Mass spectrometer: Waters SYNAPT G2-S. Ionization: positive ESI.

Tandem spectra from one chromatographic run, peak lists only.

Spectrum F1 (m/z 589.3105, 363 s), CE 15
strong (>30%): 589.3099
weak (<5%): 253.3129 285.0739 412.2690 413.2718 541.6952

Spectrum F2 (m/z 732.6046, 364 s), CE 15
strong (>30%): 120.0799 664.2357 670.7245 673.6144 676.0054 687.0595 706.7211 708.9398 716.7827 730.3987

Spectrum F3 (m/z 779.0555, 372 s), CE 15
strong (>30%): 84.0439 86.0973 136.0783 443.6557 563.2733 729.1381 737.6129 749.9129 750.9603 758.9468

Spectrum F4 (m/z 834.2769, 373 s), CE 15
strong (>30%): 110.0734 129.1012 446.2903 635.0832 715.6617 737.7288 759.3655 775.0204 780.6559 818.1470

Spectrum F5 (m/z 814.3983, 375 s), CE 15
strong (>30%): 84.0815 120.0814 354.3253 644.6332 680.6586 732.6326 754.0296 769.6384 786.7632 814.4089

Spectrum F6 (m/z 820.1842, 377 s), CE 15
strong (>30%): 84.0432 84.0807 115.0860 136.0753 601.9940 647.9116 652.7643 674.6901 796.3406 818.4462

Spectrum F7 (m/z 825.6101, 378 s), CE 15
strong (>30%): 70.0657 421.7531 469.1087 469.1226 514.7706 667.7020 694.0042 759.4540 761.7230 823.9013

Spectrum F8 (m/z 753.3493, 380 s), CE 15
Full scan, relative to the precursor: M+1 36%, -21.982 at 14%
strong (>30%): 753.3502
weak (<5%): 707.3445 708.3504

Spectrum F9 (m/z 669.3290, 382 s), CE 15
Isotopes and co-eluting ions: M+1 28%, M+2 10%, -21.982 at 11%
strong (>30%): 347.2989 566.1201 669.3293
medium (5-30%): 167.0823 180.1507 477.2175 580.5225 655.7317 660.3406 661.1152

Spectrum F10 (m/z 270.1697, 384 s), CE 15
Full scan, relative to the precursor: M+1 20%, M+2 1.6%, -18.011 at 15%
strong (>30%): 95.0865 117.0732 132.0431 158.0349 195.0488 199.8305 213.0555 237.1003 242.0568 254.0875

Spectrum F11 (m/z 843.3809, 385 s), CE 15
strong (>30%): 843.3816
weak (<5%): 389.8152 615.7868 797.3631 797.3792 798.3852

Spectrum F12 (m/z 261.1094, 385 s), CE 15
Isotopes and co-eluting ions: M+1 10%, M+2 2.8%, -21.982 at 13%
strong (>30%): 133.0672 135.1147 165.0936 171.1232 187.0726 190.0698 193.0658 217.0904 232.0977 247.1671

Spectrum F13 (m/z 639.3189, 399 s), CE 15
strong (>30%): 133.0862 145.0986 243.2137 251.1315 336.2255 524.9921 594.4197 599.2844 639.3226
medium (5-30%): 596.2021

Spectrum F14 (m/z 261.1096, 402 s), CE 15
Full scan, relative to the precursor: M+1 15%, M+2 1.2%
strong (>30%): 127.0557 133.0697 189.0808 261.1097
medium (5-30%): 105.0705 121.0634 157.0644 169.0682 190.0844 202.0774

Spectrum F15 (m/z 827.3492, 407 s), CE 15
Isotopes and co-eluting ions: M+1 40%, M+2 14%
strong (>30%): 827.3481
medium (5-30%): 402.3115 439.1977 649.2688 656.8179 741.3987
weak (<5%): 148.0736 274.9693 379.8662 491.7749

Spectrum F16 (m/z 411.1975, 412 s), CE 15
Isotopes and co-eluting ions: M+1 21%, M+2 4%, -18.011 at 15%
strong (>30%): 411.1978
medium (5-30%): 151.1133 153.0718 256.0369 271.0862 278.0867 319.3124 331.1222 373.0622 393.2245

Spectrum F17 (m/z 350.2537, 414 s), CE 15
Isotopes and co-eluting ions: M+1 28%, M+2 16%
strong (>30%): 87.0632 115.0942 142.9582 143.0887 171.1205
medium (5-30%): 115.0582 117.0719 263.0944 318.2432 350.2558

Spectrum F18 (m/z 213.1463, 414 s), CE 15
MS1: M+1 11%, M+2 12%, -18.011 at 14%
strong (>30%): 115.0546 130.0793 132.0556 145.0632 152.0614 159.0831 171.1147 187.1137 197.0439 202.1210

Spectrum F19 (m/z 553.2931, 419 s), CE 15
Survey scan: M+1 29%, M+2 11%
strong (>30%): 553.2950
medium (5-30%): 85.0303 144.1020 252.0484 335.1084 536.2402
weak (<5%): 117.0697 206.0671 274.1095 500.2100

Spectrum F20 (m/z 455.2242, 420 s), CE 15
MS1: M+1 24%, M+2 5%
strong (>30%): 236.0740 280.1367 455.2249
medium (5-30%): 187.0757 204.1026 218.1166 233.1405 264.1049 265.1111 281.1405

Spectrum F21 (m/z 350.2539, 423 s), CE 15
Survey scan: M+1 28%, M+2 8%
strong (>30%): 59.0317 87.0631 115.0577 115.0945 143.0905
medium (5-30%): 88.0642 89.0418 116.0981 171.1193 278.2124

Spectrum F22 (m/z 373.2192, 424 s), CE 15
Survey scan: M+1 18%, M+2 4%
strong (>30%): 373.2191
weak (<5%): 313.1977

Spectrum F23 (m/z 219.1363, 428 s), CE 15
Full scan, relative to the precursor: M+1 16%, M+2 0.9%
strong (>30%): 91.0537 112.9280 115.0532 119.0864 129.0678 131.0865 136.9903 145.0998 160.0802 174.1382

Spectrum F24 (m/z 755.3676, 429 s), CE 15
strong (>30%): 110.0716 231.9344 389.1472 422.2791 507.2615 569.5211 690.6874 700.4738 712.3143 741.5995

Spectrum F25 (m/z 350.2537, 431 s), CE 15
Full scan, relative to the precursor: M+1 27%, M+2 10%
strong (>30%): 59.0317 87.0631 115.0577 115.0945 143.0892 171.1199
medium (5-30%): 88.0632 89.0423 287.7924 350.2559

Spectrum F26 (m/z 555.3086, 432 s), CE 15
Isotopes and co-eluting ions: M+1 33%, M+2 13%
strong (>30%): 290.1360
medium (5-30%): 184.0712 317.1114
weak (<5%): 123.1183 144.1024 212.1089 275.1422 295.0980 325.1586 351.1920

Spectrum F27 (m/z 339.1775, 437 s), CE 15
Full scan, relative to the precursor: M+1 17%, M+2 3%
strong (>30%): 91.0517 105.0460 131.0858 190.0784 197.0293 200.0932 237.0868 240.2358 297.1628 297.1704

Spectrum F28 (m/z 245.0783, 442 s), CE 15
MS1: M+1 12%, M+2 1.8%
strong (>30%): 115.0554 127.0543 134.0956 138.9907 148.1150 165.0676 170.1068 190.0787 202.0735 230.1525

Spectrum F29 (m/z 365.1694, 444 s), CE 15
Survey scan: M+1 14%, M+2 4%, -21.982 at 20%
strong (>30%): 240.2324 262.2145 307.2717
medium (5-30%): 126.0531 241.2351 263.2163 265.0820 285.0760 308.2761 365.1691

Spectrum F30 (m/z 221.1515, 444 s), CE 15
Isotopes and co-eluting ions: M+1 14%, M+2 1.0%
strong (>30%): 109.1020 119.0858 152.0620 163.0095 193.1035 195.1046 196.0601 207.0358 212.7756 221.1551
